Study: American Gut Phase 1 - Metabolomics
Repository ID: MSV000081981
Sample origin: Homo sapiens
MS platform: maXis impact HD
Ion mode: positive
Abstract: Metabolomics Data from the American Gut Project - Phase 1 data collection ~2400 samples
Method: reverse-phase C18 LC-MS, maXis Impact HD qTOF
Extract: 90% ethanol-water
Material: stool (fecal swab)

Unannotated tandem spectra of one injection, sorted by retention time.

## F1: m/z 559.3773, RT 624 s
High (50-100%): m/z 559.3822
Low (0-15%): m/z 80.9465,87.0436,100.0851,111.1129,133.0834,135.0818,145.0913,158.9573,205.1959,235.1596,263.2318,329.1324,411.2610,469.3239,473.4948,476.3978,484.8465,493.2441,515.0040,526.9867,542.4745,556.3698,556.4186,557.2247,557.4309,557.6042

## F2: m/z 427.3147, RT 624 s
High (50-100%): m/z 233.1555,425.3063
Mid (15-50%): m/z 183.0602,259.8836

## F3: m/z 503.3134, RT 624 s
High (50-100%): m/z 457.2823,458.2807,501.3488
Mid (15-50%): m/z 167.0746,168.0732,216.9158,227.0857,432.9617,440.0807,447.0639,483.8186,484.2552,501.5224

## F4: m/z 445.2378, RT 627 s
High (50-100%): m/z 445.2395
Mid (15-50%): m/z 399.2453,443.2991,443.3333
Low (0-15%): m/z 133.0841,165.0933,194.1484,224.2100,249.2551,279.0000,341.1371,353.2238,379.2365,402.8251

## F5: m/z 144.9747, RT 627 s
High (50-100%): m/z 121.9661
Mid (15-50%): m/z 131.9620
Low (0-15%): m/z 119.9765,133.9602

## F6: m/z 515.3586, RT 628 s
High (50-100%): m/z 288.2478,306.2302,327.2071,367.8685,469.3111,497.3565,508.8366,512.3883,513.2634

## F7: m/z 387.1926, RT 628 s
High (50-100%): m/z 387.1981
Mid (15-50%): m/z 341.1913,385.2579
Low (0-15%): m/z 89.0424,179.1822,190.1593,191.0035,261.2140,295.1735,371.2186,385.2180

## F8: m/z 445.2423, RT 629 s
High (50-100%): m/z 445.2415
Mid (15-50%): m/z 443.2992
Low (0-15%): m/z 186.1267,204.0862,293.1571,311.2989,341.1909,374.1165,375.1682,399.2564,403.1861,408.1383,435.3610,442.3633,442.7053

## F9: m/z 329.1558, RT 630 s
High (50-100%): m/z 329.1604
Low (0-15%): m/z 90.9752,133.9732,190.9091,205.8903,207.1233,231.1287,239.2266,253.8874,257.8792,263.8942,283.1502,285.2903,327.1797,327.3788

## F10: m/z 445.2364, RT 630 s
High (50-100%): m/z 445.2389
Mid (15-50%): m/z 399.2343
Low (0-15%): m/z 161.0798,176.0682,186.1288,235.1437,249.1841,264.2637,276.1154,307.2977,341.1824,369.1950,399.1710,429.3663,443.2971,443.3438
